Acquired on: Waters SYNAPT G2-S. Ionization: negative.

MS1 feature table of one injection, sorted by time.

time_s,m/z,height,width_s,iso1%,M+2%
228,823.280,3.8e2,8,-,-
229,121.029,1.0e3,6,-,-
229,425.146,7.9e2,5,-,-
229,103.003,3.9e2,7,-,-
229,648.236,3.7e2,7,-,-
229,391.195,2.7e2,12,-,-
229,395.029,2.6e2,7,-,-
230,113.024,4.4e3,6,5,-
230,873.204,4.3e3,6,36,-
230,485.107,3.4e3,6,26,-
230,242.140,3.3e3,6,13,-
230,241.087,3.3e3,6,-,-
230,636.177,2.9e3,6,43,13
230,517.044,1.9e3,5,27,-
230,455.076,1.2e3,5,-,-
230,399.110,9.9e2,7,-,-
230,355.119,9.0e2,5,26,-
230,243.123,8.0e2,7,-,-
230,854.224,7.7e2,5,-,-
230,447.157,7.3e2,5,-,-
230,107.049,4.8e2,9,-,-
230,819.310,4.3e2,5,-,-
230,277.001,4.1e2,12,-,-
230,119.050,3.4e2,6,-,-
231,380.176,2.8e3,18,19,-
231,501.075,1.5e3,6,28,-
231,537.073,5.2e2,7,-,-
231,107.050,3.9e2,14,-,-
231,111.008,3.7e2,11,-,-
231,397.151,2.7e2,23,-,-
233,245.139,3.1e3,8,14,-
233,447.130,2.6e3,5,-,-
233,387.203,2.6e3,7,-,-
233,257.082,8.6e2,5,-,-
233,817.292,5.1e2,6,-,-
234,186.114,4.3e3,5,-,-
234,401.182,3.3e3,8,22,-
234,193.035,2.8e3,5,-,-
234,256.156,2.7e3,5,-,-
234,187.098,1.0e3,7,-,-
234,451.159,7.3e2,3,-,-
234,201.113,4.5e2,4,-,-
234,323.163,3.4e2,5,-,-
234,375.110,3.3e2,7,-,-
234,309.133,3.2e2,13,-,-
234,236.057,2.4e2,7,-,-
235,447.094,4.4e3,5,-,-
235,285.182,3.8e3,4,-,-
235,399.166,1.3e3,4,-,-
235,287.150,1.2e3,6,-,-
235,403.196,1.2e3,7,36,-
235,322.128,9.7e2,4,-,-
235,469.075,4.8e2,4,-,-
235,325.092,4.4e2,4,-,-
235,473.207,3.5e2,9,-,-
235,241.143,2.5e2,5,-,-
236,347.135,2.2e3,4,-,-
236,191.074,1.6e3,4,-,-
236,461.113,6.4e2,3,-,-
236,274.011,2.7e2,19,-,-
236,415.196,2.4e2,7,-,-
237,282.135,3.0e3,5,15,-
237,251.129,2.5e3,4,-,-
237,199.097,1.1e3,5,-,-
237,253.051,8.4e2,4,-,-
237,387.130,5.4e2,4,-,-
237,289.166,5.1e2,26,-,-
237,269.141,4.8e2,12,-,-
237,548.151,3.0e2,4,-,-
237,333.008,2.9e2,26,-,-
237,491.119,2.6e2,8,-,-
238,591.174,2.9e3,4,-,-
238,505.100,2.8e3,5,-,-
238,503.121,2.1e3,4,-,-
238,411.080,1.1e3,5,-,-
238,247.155,7.7e2,6,-,-
238,349.187,6.8e2,4,-,-
238,361.151,6.6e2,10,22,-
238,315.192,5.7e2,4,-,-
238,491.084,4.9e2,6,-,-
238,329.067,4.2e2,4,-,-
238,457.114,3.3e2,4,-,-
238,299.187,2.4e2,6,-,-
239,347.172,1.9e3,5,19,-
239,342.241,1.1e3,4,-,-
239,270.136,7.9e2,3,-,-
239,309.100,3.9e2,11,-,-
239,265.146,3.8e2,4,-,-
239,283.156,3.7e2,13,-,-
239,419.215,2.9e2,6,-,-
240,256.155,3.3e3,4,18,-
240,215.129,1.2e3,4,-,-
240,593.189,9.8e2,5,35,-
240,431.101,6.8e2,5,-,-
240,280.973,3.0e2,7,-,-
240,511.056,2.7e2,17,-,-
240,526.230,2.7e2,8,-,-
240,536.177,2.3e2,9,-,-
240,449.204,2.2e2,7,-,-
241,167.071,2.7e3,5,-,-
241,348.149,2.4e3,12,24,10
241,276.088,1.7e3,5,-,-
241,461.074,1.2e3,7,25,-
241,475.089,1.2e3,6,30,-
241,287.187,1.2e3,5,-,-
241,409.224,1.1e3,7,35,-
241,240.125,7.8e2,8,-,-
241,316.123,6.8e2,6,-,-
241,266.140,6.5e2,4,-,-
241,173.081,5.3e2,7,-,-
241,287.022,4.7e2,5,-,-
241,273.172,3.2e2,11,-,-
241,267.030,2.8e2,9,-,-
241,232.098,2.7e2,5,-,-
241,295.155,2.5e2,7,-,-
242,447.130,2.2e3,6,24,-
242,373.151,2.1e3,7,-,-
242,413.149,1.5e3,6,-,-
242,271.050,1.0e3,7,-,-
242,419.168,8.8e2,5,-,-
242,143.107,6.3e2,7,-,-
242,355.049,5.5e2,9,-,-
242,265.003,5.5e2,6,-,-
242,255.161,4.4e2,10,-,-
242,406.208,4.4e2,5,-,-
242,135.045,4.1e2,8,-,-
242,203.033,3.4e2,5,-,-
242,132.048,3.0e2,40,-,-
242,270.021,2.4e2,5,-,-
244,170.082,4.1e3,5,-,-
244,169.087,2.1e3,7,-,-
244,225.054,1.5e3,6,-,-
244,218.086,1.3e3,5,-,-
244,435.132,9.8e2,8,-,-
244,123.082,8.5e2,6,-,-
244,427.199,8.2e2,13,-,-
244,270.061,8.2e2,16,-,-
244,417.213,7.8e2,18,-,-
244,213.114,5.3e2,10,-,-
244,428.137,4.3e2,7,-,-
244,424.208,3.1e2,5,-,-
244,317.198,3.1e2,11,-,-
244,394.099,2.8e2,6,-,-
244,126.092,2.6e2,6,-,-
244,371.135,2.6e2,10,-,-
244,330.105,2.2e2,11,-,-
245,242.140,2.9e3,6,-,-
245,321.156,2.7e3,8,-,-
245,185.118,2.5e3,6,14,-
245,461.109,9.5e2,6,-,-
245,271.155,9.4e2,9,-,-
245,319.140,8.4e2,7,-,-
245,425.182,7.1e2,6,-,-
245,337.051,4.5e2,3,-,-
245,551.271,3.9e2,4,-,-
245,259.029,3.0e2,22,-,-
245,214.965,2.6e2,8,-,-
245,346.988,2.5e2,8,-,-
245,322.013,2.2e2,14,-,-
246,507.149,1.1e3,4,-,-
246,271.116,7.0e2,3,-,-
246,259.156,5.5e2,4,-,-
246,363.105,4.3e2,4,-,-
246,415.199,4.1e2,5,-,-
246,409.114,2.7e2,5,-,-
246,160.040,2.3e2,18,-,-
247,347.135,1.3e3,5,-,-
247,477.104,9.4e2,4,22,35
247,399.166,8.3e2,5,-,-
247,332.081,7.3e2,3,-,-
247,241.109,5.0e2,9,-,-
247,311.115,4.4e2,5,-,-
248,418.209,2.1e3,4,-,-
248,184.098,2.0e3,4,-,-
248,228.125,7.5e2,9,-,-
248,429.213,5.7e2,7,32,-
248,295.130,5.2e2,5,-,-
248,336.052,2.6e2,5,-,-
248,253.041,2.5e2,13,-,-
248,163.040,2.4e2,25,-,-
249,389.146,2.0e3,6,-,-
249,186.114,1.1e3,6,-,-
249,196.098,1.1e3,6,-,-
249,375.165,9.3e2,5,-,-
249,383.171,8.1e2,5,19,-
249,193.035,6.8e2,12,-,-
249,294.137,6.4e2,13,-,-
249,411.077,5.5e2,10,-,-
249,130.966,5.0e2,26,-,-
249,281.139,4.9e2,6,-,-
249,307.132,4.7e2,8,-,-
249,442.174,4.1e2,10,-,-
249,519.152,3.2e2,7,-,-
249,403.162,2.6e2,11,-,-
249,169.124,2.4e2,15,-,-
250,266.104,2.0e3,4,-,-
250,239.129,1.8e3,5,20,-
250,449.110,1.6e3,5,23,-
250,305.124,1.3e3,4,27,-
250,252.034,9.7e2,21,-,-
